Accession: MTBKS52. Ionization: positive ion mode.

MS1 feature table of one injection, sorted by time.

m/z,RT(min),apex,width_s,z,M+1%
417.964,1.43,1.0e1,4,-,-
259.964,1.43,7.6e0,5,-,-
465.993,1.44,1.4e1,4,-,-
314.983,1.45,1.6e1,3,-,-
147.084,1.45,1.5e1,4,-,-
118.087,1.45,1.9e1,6,-,-
287.979,1.46,1.7e1,3,-,-
115.042,1.47,1.1e1,14,-,-
315.988,1.47,7.1e0,4,-,-
405.989,1.49,5.3e1,5,-,-
222.067,1.49,4.8e1,5,-,-
431.036,1.49,2.9e1,3,-,-
187.025,1.49,2.1e1,4,-,-
125.026,1.50,5.7e1,4,1,11
141.019,1.50,5.5e1,4,-,-
247.138,1.50,3.2e1,4,-,-
347.984,1.50,1.5e1,8,-,-
435.986,1.51,2.6e1,5,-,-
442.000,1.51,2.3e1,3,-,-
694.911,1.51,1.4e1,4,-,-
182.078,1.51,9.1e0,4,-,-
409.026,1.51,4.9e1,4,-,-
407.033,1.51,4.7e1,4,-,-
189.126,1.51,2.4e1,4,-,-
682.934,1.51,1.9e1,3,-,-
147.089,1.51,8.1e0,5,-,-
392.967,1.51,8.0e0,5,-,-
147.030,1.52,4.4e1,3,-,-
175.024,1.52,4.2e1,4,-,-
442.993,1.52,4.1e1,5,-,-
189.129,1.52,2.8e1,3,-,-
322.012,1.52,1.5e1,5,-,-
233.004,1.52,1.1e1,4,-,-
116.074,1.52,9.1e0,7,-,-
391.989,1.53,3.2e1,4,-,-
544.133,1.54,5.2e1,3,-,-
406.158,1.54,3.7e1,4,-,-
381.091,1.54,3.0e1,3,-,-
263.962,1.54,3.0e1,3,-,-
675.202,1.54,1.4e1,5,-,-
229.160,1.56,4.8e1,6,-,-
130.054,1.57,4.8e1,15,-,-
150.068,1.57,9.1e0,4,-,-
392.040,1.58,8.1e0,4,-,-
381.085,1.59,2.6e1,5,-,-
148.068,1.59,1.9e1,5,-,-
153.044,1.60,1.8e1,5,-,-
130.971,1.61,2.1e1,5,-,-
143.957,1.62,1.4e1,4,-,-
228.971,1.64,3.3e1,5,-,-
127.042,1.64,1.8e1,3,-,-
170.082,1.64,1.3e1,4,-,-
229.162,1.66,2.0e1,4,-,-
211.966,1.67,1.4e1,4,-,-
141.964,1.68,5.0e1,10,-,-
130.967,1.68,2.8e1,6,-,-
182.086,1.69,5.5e1,4,-,-
170.087,1.69,2.3e1,3,-,-
121.067,1.69,1.6e1,5,-,-
330.064,1.70,1.8e1,3,-,-
263.971,1.70,1.0e1,5,-,-
322.090,1.72,3.6e1,3,-,-
129.024,1.72,1.0e1,4,-,-
466.010,1.73,7.1e0,3,-,-
143.038,1.73,1.0e1,4,-,-
143.966,1.74,1.8e1,8,-,-
292.144,1.76,1.2e1,5,-,-
152.056,1.79,8.1e0,5,-,-
337.095,1.80,3.1e1,3,-,-
121.069,1.80,2.8e1,3,-,-
349.059,1.80,1.7e1,3,-,-
385.090,1.81,4.9e1,3,-,-
290.575,1.82,2.4e1,3,-,-
130.968,1.82,2.2e1,3,-,-
116.073,1.83,9.2e0,3,-,-
102.094,1.84,1.1e1,7,-,-
283.130,1.85,9.1e0,3,-,-
242.173,1.86,1.3e1,4,-,-
594.171,1.86,1.0e1,3,-,-
166.063,1.87,5.5e1,8,-,-
205.039,1.87,4.3e1,10,-,-
119.052,1.88,4.3e1,3,-,-
524.212,1.88,2.5e1,4,-,-
187.112,1.88,1.2e1,3,-,-
129.030,1.88,7.1e0,3,-,-
219.139,1.89,4.8e1,5,-,-
275.017,1.89,4.2e1,3,-,-
279.111,1.89,1.7e1,4,-,-
227.141,1.89,7.1e0,4,-,-
159.032,1.89,3.5e1,3,-,-
259.047,1.89,3.2e1,6,-,-
189.958,1.89,2.9e1,4,-,-
213.125,1.89,1.5e1,8,-,-
347.982,1.89,1.0e1,2,-,-
145.961,1.89,8.8e0,5,-,-
299.064,1.89,8.2e0,3,-,-
328.155,1.90,2.2e1,5,-,-
171.111,1.91,9.2e0,4,-,-
143.961,1.91,9.1e0,3,-,-
189.124,1.92,4.1e1,4,-,-
111.024,1.92,1.7e1,5,-,-
242.160,1.92,1.2e1,6,-,-
111.018,1.93,1.1e1,5,-,-
169.019,1.94,4.2e1,9,-,-
274.145,1.94,1.2e1,4,-,-
121.067,1.98,2.0e1,6,-,-
247.133,1.99,4.0e1,7,-,-
130.970,1.99,3.1e1,6,-,-
104.105,1.99,8.1e0,4,-,-
233.152,2.02,4.9e1,5,-,-
780.314,2.02,4.7e1,2,-,-
153.068,2.02,1.5e1,4,-,-
111.020,2.02,1.0e1,4,-,-
116.074,2.04,4.4e1,7,-,-
258.151,2.04,3.1e1,5,-,-
474.239,2.04,1.4e1,3,-,-
447.216,2.05,3.0e1,2,-,-
385.263,2.05,2.0e1,4,-,-
193.131,2.06,1.5e1,3,-,-
239.109,2.08,3.4e1,3,-,-
143.965,2.08,1.2e1,10,-,-
130.966,2.09,3.3e1,4,-,-
120.078,2.11,1.1e1,4,-,-
111.980,2.11,7.3e0,12,-,-
246.154,2.11,2.7e1,3,-,-
171.032,2.12,4.7e1,4,-,-
111.022,2.12,2.1e1,14,-,-
111.984,2.12,8.1e0,5,-,-
100.509,2.12,8.1e0,8,-,-
385.996,2.13,1.8e1,3,-,-
316.155,2.13,1.7e1,3,-,-
102.014,2.16,7.7e0,3,-,-
141.962,2.16,5.5e1,37,-,-
241.158,2.16,2.6e1,4,-,-
186.962,2.16,2.2e1,5,-,-
364.050,2.16,1.1e1,3,-,-
129.109,2.17,8.5e0,5,-,-
481.110,2.19,3.6e1,3,-,-
112.957,2.19,1.0e1,5,-,-
114.973,2.20,1.0e1,8,-,-
130.970,2.22,4.9e1,14,-,-
150.061,2.22,3.3e1,4,-,-
269.121,2.22,2.9e1,3,-,-
574.130,2.24,1.9e1,3,-,-
154.972,2.24,1.0e1,3,-,-
353.079,2.25,9.1e0,4,-,-
476.242,2.25,8.1e0,2,-,-
491.203,2.26,2.9e1,3,-,-
351.108,2.27,3.4e1,4,-,-
177.105,2.27,7.1e0,4,-,-
102.095,2.27,9.0e0,8,-,-
335.143,2.28,3.4e1,3,-,-
204.150,2.28,8.1e0,5,-,-
149.954,2.28,8.1e0,3,-,-
140.049,2.29,1.5e1,5,-,-
109.028,2.29,9.1e0,4,-,-
112.019,2.29,8.1e0,4,-,-
182.973,2.30,7.1e0,4,-,-
356.020,2.31,3.1e1,3,-,-
158.009,2.32,1.1e1,10,-,-
102.091,2.33,8.1e0,5,-,-
145.930,2.33,9.1e0,4,-,-
186.961,2.35,2.6e1,7,-,-
374.117,2.36,4.4e1,3,-,-
179.053,2.36,3.3e1,8,-,-
130.968,2.37,4.6e1,10,-,-
389.213,2.37,1.7e1,5,-,-
348.188,2.37,1.4e1,3,-,-
215.143,2.38,3.5e1,5,-,-
114.972,2.38,1.2e1,12,-,-
120.085,2.39,1.1e1,5,-,-
128.955,2.41,3.8e1,26,-,-
321.106,2.41,3.5e1,5,-,-
169.054,2.44,4.9e1,4,-,-
187.065,2.44,3.3e1,2,-,-
186.962,2.44,3.1e1,4,-,-
111.978,2.44,9.7e0,8,-,-
111.022,2.45,2.2e1,13,-,-
322.096,2.45,9.1e0,4,-,-
159.967,2.46,7.6e0,3,-,-
130.972,2.47,4.7e1,5,-,-
102.092,2.47,8.1e0,2,-,-
112.020,2.48,8.1e0,4,-,-
115.966,2.49,1.3e1,12,-,-
171.153,2.49,9.1e0,2,-,-
425.169,2.49,8.1e0,5,-,-
390.202,2.49,8.1e0,6,-,-
389.225,2.49,1.0e1,3,-,-
219.973,2.50,5.5e1,3,-,-
247.973,2.50,4.8e1,3,-,-
116.073,2.50,3.3e1,4,-,-
103.056,2.55,5.1e1,3,-,-
107.050,2.55,2.1e1,4,-,-
452.188,2.55,4.3e1,7,-,-
746.397,2.55,1.7e1,2,-,-
115.967,2.56,7.6e0,8,-,-
219.141,2.57,1.6e1,4,-,-
171.033,2.57,1.4e1,4,-,-
130.970,2.58,4.1e1,4,-,-
141.963,2.59,5.5e1,8,-,-
